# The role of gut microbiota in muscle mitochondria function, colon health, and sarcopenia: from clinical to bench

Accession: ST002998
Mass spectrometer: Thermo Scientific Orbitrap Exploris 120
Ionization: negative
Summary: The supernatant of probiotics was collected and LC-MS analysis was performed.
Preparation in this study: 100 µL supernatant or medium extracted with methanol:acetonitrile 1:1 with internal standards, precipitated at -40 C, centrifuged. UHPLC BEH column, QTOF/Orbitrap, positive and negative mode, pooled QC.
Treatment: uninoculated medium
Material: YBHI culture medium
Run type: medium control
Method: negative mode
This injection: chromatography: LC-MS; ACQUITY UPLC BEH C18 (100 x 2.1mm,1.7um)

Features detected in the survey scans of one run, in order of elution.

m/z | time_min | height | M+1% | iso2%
448.2 | 3.38 | 4.5e5 | - | -
751.9 | 3.38 | 3.4e5 | - | -
71.5 | 3.38 | 3.2e5 | - | -
617.3 | 3.38 | 3.1e5 | - | -
600.3 | 3.38 | 2.9e5 | - | -
759.4 | 3.38 | 2.5e5 | - | -
568.3 | 3.38 | 2.2e5 | - | -
1034.1 | 3.38 | 2.0e5 | 95 | -
91.0 | 3.38 | 1.9e5 | - | -
569.3 | 3.38 | 1.6e5 | - | -
611.3 | 3.38 | 1.6e5 | - | -
841.4 | 3.39 | 3.1e6 | - | -
255.1 | 3.39 | 2.5e6 | - | -
227.1 | 3.39 | 1.5e6 | - | -
246.1 | 3.39 | 9.2e5 | - | -
336.1 | 3.39 | 9.0e5 | - | -
775.3 | 3.39 | 5.8e5 | - | -
324.1 | 3.39 | 4.2e5 | - | -
566.2 | 3.39 | 2.8e5 | - | -
577.2 | 3.39 | 2.8e5 | - | -
387.2 | 3.40 | 1.2e6 | - | -
425.1 | 3.41 | 2.4e6 | - | -
796.3 | 3.41 | 2.1e6 | - | -
507.1 | 3.41 | 1.8e6 | - | -
374.1 | 3.41 | 9.7e5 | - | -
589.1 | 3.41 | 9.2e5 | - | -
279.1 | 3.41 | 7.1e5 | - | -
281.1 | 3.42 | 2.1e6 | - | -
538.1 | 3.42 | 1.5e6 | - | -
604.0 | 3.42 | 1.5e6 | - | -
456.1 | 3.42 | 1.4e6 | - | -
339.1 | 3.42 | 8.9e5 | - | -
932.0 | 3.44 | 2.9e6 | 37 | -
686.0 | 3.44 | 2.9e6 | 18 | -
1014.0 | 3.44 | 2.3e6 | - | -
891.0 | 3.44 | 2.1e6 | - | -
990.1 | 3.44 | 2.0e6 | - | -
835.5 | 3.44 | 1.7e6 | - | -
1096.0 | 3.44 | 1.6e6 | - | -
1125.1 | 3.44 | 1.6e6 | - | -
1028.5 | 3.44 | 1.4e6 | - | -
975.6 | 3.44 | 1.3e6 | - | -
864.5 | 3.44 | 1.2e6 | - | -
794.5 | 3.44 | 9.8e5 | - | -
753.5 | 3.44 | 9.1e5 | - | -
73.6 | 3.44 | 9.0e5 | - | -
522.0 | 3.44 | 8.6e5 | - | -
370.0 | 3.44 | 7.6e5 | - | -
1016.6 | 3.44 | 7.4e5 | - | -
1084.1 | 3.44 | 6.8e5 | - | -
838.5 | 3.44 | 6.1e5 | - | -
852.5 | 3.44 | 5.4e5 | - | -
1040.5 | 3.44 | 5.4e5 | - | -
1173.0 | 3.44 | 5.3e5 | - | -
1120.0 | 3.44 | 5.1e5 | - | -
1067.0 | 3.45 | 3.1e6 | 28 | -
70.3 | 3.45 | 2.9e6 | - | -
1043.1 | 3.45 | 2.3e6 | 38 | -
411.0 | 3.45 | 2.0e6 | - | -
79.4 | 3.45 | 1.8e6 | - | -
698.0 | 3.45 | 1.8e6 | - | -
1149.0 | 3.45 | 1.6e6 | 26 | -
809.0 | 3.45 | 1.4e6 | - | -
780.0 | 3.45 | 1.3e6 | - | -
682.4 | 3.45 | 1.2e6 | - | -
944.0 | 3.45 | 1.2e6 | - | -
373.0 | 3.45 | 1.1e6 | - | -
920.1 | 3.45 | 1.1e6 | - | -
862.0 | 3.45 | 1.1e6 | - | -
127.0 | 3.45 | 1.1e6 | - | -
792.0 | 3.45 | 1.0e6 | - | -
920.5 | 3.45 | 9.7e5 | - | -
1002.1 | 3.45 | 9.2e5 | - | -
973.0 | 3.45 | 8.9e5 | - | -
961.6 | 3.45 | 8.4e5 | - | -
944.5 | 3.45 | 8.3e5 | - | -
698.5 | 3.45 | 8.2e5 | - | -
198.1 | 3.45 | 7.8e5 | - | -
452.0 | 3.45 | 7.8e5 | - | -
1038.0 | 3.45 | 7.6e5 | - | -
1055.0 | 3.45 | 6.5e5 | - | -
956.0 | 3.45 | 6.1e5 | - | -
861.0 | 3.45 | 6.0e5 | - | -
779.0 | 3.45 | 5.6e5 | - | -
70.4 | 3.45 | 5.3e5 | - | -
493.0 | 3.46 | 3.2e6 | - | -
212.1 | 3.46 | 2.3e6 | - | -
591.0 | 3.46 | 1.7e6 | - | -
1091.0 | 3.46 | 1.3e6 | - | -
927.0 | 3.46 | 1.3e6 | - | -
850.5 | 3.46 | 1.0e6 | - | -
891.5 | 3.46 | 8.5e5 | - | -
739.5 | 3.46 | 8.1e5 | - | -
932.5 | 3.46 | 7.9e5 | - | -
1026.5 | 3.46 | 7.2e5 | - | -
879.5 | 3.46 | 6.9e5 | - | -
821.5 | 3.46 | 6.9e5 | - | -
768.5 | 3.46 | 6.5e5 | - | -
862.5 | 3.46 | 6.2e5 | - | -
845.0 | 3.46 | 6.0e5 | - | -
76.9 | 3.46 | 2.9e5 | - | -
505.1 | 3.47 | 2.0e6 | - | -
856.1 | 3.47 | 1.9e6 | - | -
750.9 | 3.47 | 1.5e6 | - | -
938.1 | 3.47 | 1.4e6 | - | -
263.0 | 3.47 | 1.2e6 | - | -
751.4 | 3.47 | 1.2e6 | - | -
1009.0 | 3.47 | 1.1e6 | - | -
458.1 | 3.47 | 1.0e6 | - | -
874.0 | 3.47 | 7.1e5 | - | -
697.0 | 3.47 | 7.1e5 | - | -
903.5 | 3.47 | 6.1e5 | - | -
1020.1 | 3.47 | 5.9e5 | - | -
669.0 | 3.47 | 5.7e5 | - | -
1002.6 | 3.47 | 5.0e5 | - | -
441.2 | 3.48 | 2.0e6 | - | -
181.0 | 3.48 | 1.8e6 | - | -
423.1 | 3.48 | 1.8e6 | - | -
380.1 | 3.48 | 1.2e6 | - | -
542.2 | 3.48 | 9.8e5 | - | -
443.2 | 3.48 | 9.2e5 | - | -
573.3 | 3.48 | 7.2e5 | - | -
99.0 | 3.49 | 2.7e6 | - | -
386.7 | 3.49 | 1.2e6 | - | -
213.0 | 3.49 | 8.8e5 | - | -
474.2 | 3.49 | 5.5e5 | - | -
573.8 | 3.49 | 4.0e5 | - | -
834.4 | 3.49 | 2.8e5 | - | -
226.1 | 3.50 | 2.8e6 | - | -
472.2 | 3.50 | 1.3e6 | 19 | -
569.3 | 3.50 | 1.2e6 | 28 | -
392.1 | 3.50 | 1.1e6 | - | -
403.2 | 3.50 | 9.0e5 | - | -
459.2 | 3.50 | 7.4e5 | - | -
513.8 | 3.50 | 5.1e5 | - | -
494.2 | 3.50 | 5.0e5 | - | -
481.2 | 3.50 | 4.4e5 | - | -
616.3 | 3.50 | 3.9e5 | - | -
974.5 | 3.50 | 3.5e5 | - | -
414.1 | 3.50 | 3.2e5 | - | -
399.2 | 3.51 | 1.4e6 | 14 | -
228.1 | 3.51 | 1.4e6 | - | -
119.1 | 3.51 | 1.4e6 | - | -
131.1 | 3.51 | 1.1e6 | - | -
366.2 | 3.51 | 9.6e5 | - | -
368.1 | 3.51 | 4.5e5 | - | -
321.1 | 3.51 | 2.7e5 | - | -
72.0 | 3.51 | 1.8e5 | - | -
512.3 | 3.52 | 3.2e6 | 32 | -
560.2 | 3.52 | 3.1e6 | 27 | -
286.2 | 3.52 | 3.0e6 | - | -
356.1 | 3.52 | 2.7e6 | - | -
363.1 | 3.52 | 2.5e6 | - | -
688.3 | 3.52 | 2.2e6 | 38 | -
534.3 | 3.52 | 1.4e6 | 31 | -
279.6 | 3.52 | 1.4e6 | - | -
211.1 | 3.52 | 9.6e5 | - | -
326.1 | 3.52 | 9.0e5 | - | -
705.3 | 3.52 | 9.0e5 | - | -
378.1 | 3.52 | 8.6e5 | - | -
445.1 | 3.52 | 7.9e5 | - | -
338.1 | 3.52 | 7.7e5 | - | -
210.1 | 3.52 | 6.3e5 | - | -
636.4 | 3.52 | 6.1e5 | - | -
329.2 | 3.52 | 5.2e5 | - | -
255.6 | 3.52 | 4.8e5 | - | -
488.2 | 3.52 | 4.5e5 | - | -
543.3 | 3.52 | 4.4e5 | - | -
312.1 | 3.52 | 4.3e5 | - | -
555.2 | 3.52 | 4.2e5 | - | -
439.7 | 3.52 | 4.1e5 | - | -
420.1 | 3.52 | 3.9e5 | - | -
251.1 | 3.52 | 3.7e5 | - | -
539.3 | 3.52 | 3.6e5 | - | -
527.1 | 3.52 | 3.6e5 | - | -
466.2 | 3.52 | 3.5e5 | - | -
280.1 | 3.52 | 3.0e5 | - | -
372.1 | 3.52 | 2.6e5 | - | -
467.2 | 3.52 | 2.4e5 | - | -
720.3 | 3.52 | 2.2e5 | - | -
253.1 | 3.52 | 1.9e5 | - | -
653.3 | 3.52 | 1.5e5 | - | -
544.2 | 3.53 | 2.9e6 | 28 | -
523.2 | 3.53 | 2.5e6 | - | -
369.2 | 3.53 | 2.5e6 | - | -
227.1 | 3.53 | 1.7e6 | - | -
287.1 | 3.53 | 1.7e6 | - | -
412.7 | 3.53 | 1.3e6 | - | -
452.7 | 3.53 | 1.2e6 | - | -
605.3 | 3.53 | 1.1e6 | 27 | -
332.7 | 3.53 | 1.0e6 | - | -
453.2 | 3.53 | 7.2e5 | - | -
624.3 | 3.53 | 6.5e5 | 42 | -
413.2 | 3.53 | 5.8e5 | - | -
333.1 | 3.53 | 5.5e5 | - | -
352.1 | 3.53 | 5.3e5 | - | -
445.2 | 3.53 | 5.0e5 | - | -
1029.5 | 3.53 | 4.5e5 | - | -
339.0 | 3.53 | 4.3e5 | - | -
661.3 | 3.53 | 3.9e5 | - | -
424.1 | 3.53 | 3.9e5 | - | -
538.8 | 3.53 | 3.8e5 | - | -
542.8 | 3.53 | 3.6e5 | - | -
323.1 | 3.53 | 3.4e5 | - | -
354.2 | 3.53 | 3.3e5 | - | -
826.4 | 3.53 | 3.1e5 | - | -
185.1 | 3.53 | 3.0e5 | - | -
770.4 | 3.53 | 2.9e5 | - | -
336.1 | 3.53 | 2.6e5 | - | -
617.3 | 3.53 | 2.0e5 | - | -
737.3 | 3.53 | 1.6e5 | - | -
1006.6 | 3.55 | 2.6e6 | 58 | 22
272.2 | 3.55 | 2.6e6 | - | -
190.1 | 3.55 | 2.0e6 | - | -
715.3 | 3.55 | 6.4e5 | 51 | -
388.2 | 3.55 | 5.7e5 | - | -
184.1 | 3.55 | 5.3e5 | - | -
455.2 | 3.55 | 5.3e5 | - | -
361.2 | 3.55 | 4.7e5 | - | -
283.2 | 3.55 | 3.5e5 | - | -
391.2 | 3.55 | 3.1e5 | - | -
1050.5 | 3.55 | 2.5e5 | - | -
623.2 | 3.55 | 2.5e5 | - | -
111.0 | 3.55 | 2.1e5 | - | -
630.3 | 3.55 | 2.0e5 | - | -
468.2 | 3.55 | 1.7e5 | - | -
525.2 | 3.56 | 2.0e6 | 28 | -
457.2 | 3.56 | 1.1e6 | - | -
359.2 | 3.56 | 1.0e6 | - | -
343.2 | 3.56 | 9.9e5 | - | -
417.2 | 3.56 | 9.2e5 | - | -
217.1 | 3.56 | 6.2e5 | - | -
314.1 | 3.56 | 5.4e5 | - | -
434.2 | 3.56 | 5.3e5 | - | -
180.1 | 3.56 | 5.3e5 | - | -
660.3 | 3.56 | 4.9e5 | - | -
264.1 | 3.56 | 4.9e5 | - | -
655.3 | 3.56 | 4.0e5 | - | -
327.1 | 3.56 | 2.7e5 | - | -
652.9 | 3.56 | 2.4e5 | - | -
367.1 | 3.57 | 2.9e6 | - | -
351.1 | 3.57 | 2.2e6 | - | -
156.0 | 3.57 | 1.8e6 | - | -
823.9 | 3.57 | 1.6e6 | 47 | -
824.4 | 3.57 | 1.3e6 | - | -
428.2 | 3.57 | 1.3e6 | - | -
230.1 | 3.57 | 1.3e6 | - | -
601.3 | 3.57 | 1.2e6 | - | -
215.1 | 3.57 | 1.1e6 | - | -
285.1 | 3.57 | 9.7e5 | - | -
271.1 | 3.57 | 8.8e5 | - | -
199.0 | 3.57 | 8.6e5 | - | -
581.3 | 3.57 | 8.4e5 | - | -
375.7 | 3.57 | 8.0e5 | - | -
613.3 | 3.57 | 7.8e5 | - | -
859.5 | 3.57 | 7.5e5 | - | -
401.2 | 3.57 | 7.5e5 | - | -
1041.6 | 3.57 | 7.4e5 | 49 | -
255.2 | 3.57 | 6.9e5 | - | -
858.9 | 3.57 | 6.6e5 | 78 | -
1042.1 | 3.57 | 5.8e5 | - | -
415.2 | 3.57 | 5.8e5 | - | -
373.2 | 3.57 | 5.7e5 | - | -
557.3 | 3.57 | 5.5e5 | - | -
785.9 | 3.57 | 5.3e5 | 63 | -
519.3 | 3.57 | 4.8e5 | - | -
358.2 | 3.57 | 4.6e5 | - | -
552.3 | 3.57 | 4.4e5 | 55 | -
328.1 | 3.57 | 4.0e5 | - | -
421.2 | 3.57 | 4.0e5 | - | -
516.3 | 3.57 | 3.8e5 | - | -
533.2 | 3.57 | 3.2e5 | - | -
442.2 | 3.57 | 3.1e5 | - | -
684.3 | 3.57 | 3.0e5 | - | -
136.1 | 3.57 | 1.8e5 | - | -
379.2 | 3.57 | 1.6e5 | - | -
586.3 | 3.58 | 2.8e6 | - | -
302.1 | 3.58 | 2.5e6 | - | -
422.2 | 3.58 | 2.4e6 | - | -
511.2 | 3.58 | 1.2e6 | - | -
549.3 | 3.58 | 9.8e5 | - | -
129.1 | 3.58 | 8.2e5 | - | -
840.4 | 3.58 | 7.3e5 | - | -
419.7 | 3.58 | 7.2e5 | - | -
315.2 | 3.58 | 6.0e5 | - | -
786.4 | 3.58 | 4.9e5 | - | -
299.1 | 3.58 | 4.4e5 | - | -
654.4 | 3.58 | 3.6e5 | - | -
529.2 | 3.58 | 3.4e5 | 47 | -
296.1 | 3.58 | 3.3e5 | - | -
577.8 | 3.58 | 3.1e5 | - | -
1126.6 | 3.58 | 3.1e5 | - | -
619.8 | 3.58 | 2.8e5 | - | -
1126.1 | 3.58 | 2.7e5 | 71 | -
153.0 | 3.58 | 1.8e5 | - | -
626.3 | 3.59 | 3.0e6 | 34 | 7
172.1 | 3.59 | 3.0e6 | - | -
267.1 | 3.59 | 1.4e6 | 10 | -
273.1 | 3.59 | 1.1e6 | 29 | -
168.0 | 3.59 | 9.9e5 | - | -
300.1 | 3.59 | 9.2e5 | - | -
757.4 | 3.59 | 9.1e5 | - | -
257.1 | 3.59 | 7.2e5 | - | -
577.3 | 3.59 | 4.9e5 | - | -
619.3 | 3.59 | 4.7e5 | - | -
334.1 | 3.59 | 4.5e5 | - | -
495.2 | 3.59 | 4.5e5 | - | -
383.2 | 3.59 | 3.9e5 | - | -
991.5 | 3.59 | 3.6e5 | - | -
214.0 | 3.59 | 3.6e5 | - | -
794.4 | 3.59 | 3.2e5 | 35 | -
683.3 | 3.59 | 2.9e5 | - | -
205.1 | 3.59 | 2.3e5 | - | -
648.3 | 3.59 | 2.2e5 | - | -
506.2 | 3.59 | 2.0e5 | - | -
495.7 | 3.59 | 1.7e5 | - | -
360.2 | 3.60 | 2.2e6 | - | -
309.1 | 3.60 | 1.6e6 | - | -
414.2 | 3.60 | 8.7e5 | - | -
100.0 | 3.60 | 4.4e5 | - | -
568.3 | 3.60 | 4.3e5 | - | -
239.1 | 3.60 | 4.1e5 | - | -
324.1 | 3.60 | 3.3e5 | - | -
819.4 | 3.60 | 2.2e5 | - | -
751.9 | 3.60 | 2.0e5 | - | -
254.1 | 3.60 | 1.8e5 | - | -
564.2 | 3.60 | 1.7e5 | - | -
113.0 | 3.61 | 3.1e6 | - | -
635.3 | 3.61 | 1.8e6 | 29 | -
197.0 | 3.61 | 1.3e6 | - | -
767.4 | 3.61 | 3.1e5 | - | -
236.1 | 3.61 | 2.8e5 | - | -
884.4 | 3.61 | 2.4e5 | - | -
402.2 | 3.61 | 2.0e5 | - | -
750.7 | 3.61 | 1.9e5 | - | -
787.4 | 3.61 | 1.6e5 | - | -
356.1 | 3.62 | 3.2e6 | 12 | -
228.1 | 3.62 | 2.2e6 | 10 | -
676.3 | 3.62 | 1.7e6 | - | -
282.1 | 3.62 | 1.6e6 | - | -
247.0 | 3.62 | 1.6e6 | - | -
672.3 | 3.62 | 1.2e6 | 38 | -
218.1 | 3.62 | 1.1e6 | - | -
713.3 | 3.62 | 5.6e5 | 42 | -
775.4 | 3.62 | 5.1e5 | 39 | -
183.0 | 3.62 | 4.9e5 | - | -
802.4 | 3.62 | 4.0e5 | - | -
869.5 | 3.62 | 3.7e5 | - | -
801.9 | 3.62 | 3.6e5 | - | -
676.8 | 3.62 | 3.2e5 | - | -
517.2 | 3.62 | 2.7e5 | - | -
890.4 | 3.62 | 2.1e5 | - | -
546.3 | 3.62 | 2.0e5 | - | -
890.9 | 3.62 | 2.0e5 | - | -
169.1 | 3.62 | 1.8e5 | - | -
694.3 | 3.62 | 1.4e5 | - | -
305.6 | 3.64 | 2.0e6 | - | -
348.1 | 3.64 | 1.9e6 | - | -
427.2 | 3.64 | 1.7e6 | - | -
431.2 | 3.64 | 9.6e5 | 17 | -
306.1 | 3.64 | 8.9e5 | - | -
587.2 | 3.64 | 8.8e5 | - | -
541.2 | 3.64 | 7.6e5 | - | -
374.2 | 3.64 | 7.4e5 | - | -
329.2 | 3.64 | 7.3e5 | - | -
384.2 | 3.64 | 4.5e5 | - | -
209.1 | 3.64 | 4.5e5 | - | -
868.8 | 3.64 | 2.5e5 | 61 | -
508.2 | 3.64 | 2.5e5 | - | -
739.4 | 3.64 | 2.4e5 | - | -
869.1 | 3.64 | 2.3e5 | 65 | -
494.7 | 3.64 | 2.2e5 | - | -
575.2 | 3.64 | 2.1e5 | - | -
669.3 | 3.64 | 1.9e5 | - | -
810.4 | 3.64 | 1.7e5 | - | -
537.2 | 3.64 | 1.6e5 | - | -
814.4 | 3.64 | 1.5e5 | - | -
375.2 | 3.65 | 3.0e6 | - | -
289.1 | 3.65 | 2.5e6 | - | -
260.0 | 3.65 | 2.4e6 | - | -
375.7 | 3.65 | 1.1e6 | - | -
295.1 | 3.65 | 9.2e5 | - | -
723.4 | 3.65 | 8.3e5 | - | -
633.3 | 3.65 | 8.3e5 | - | -
858.9 | 3.65 | 5.8e5 | - | -
392.2 | 3.65 | 4.9e5 | - | -
859.5 | 3.65 | 4.8e5 | - | -
421.7 | 3.65 | 4.7e5 | - | -
237.1 | 3.65 | 4.1e5 | - | -
419.2 | 3.65 | 4.0e5 | - | -
390.2 | 3.65 | 2.8e5 | - | -
83.5 | 3.65 | 2.0e5 | - | -
412.2 | 3.65 | 1.8e5 | - | -
706.3 | 3.65 | 1.7e5 | - | -
276.1 | 3.66 | 1.9e6 | - | -
486.3 | 3.66 | 1.2e6 | - | -
129.0 | 3.66 | 8.9e5 | - | -
722.9 | 3.66 | 8.6e5 | 37 | -
571.1 | 3.66 | 7.0e5 | - | -
556.3 | 3.66 | 6.2e5 | - | -
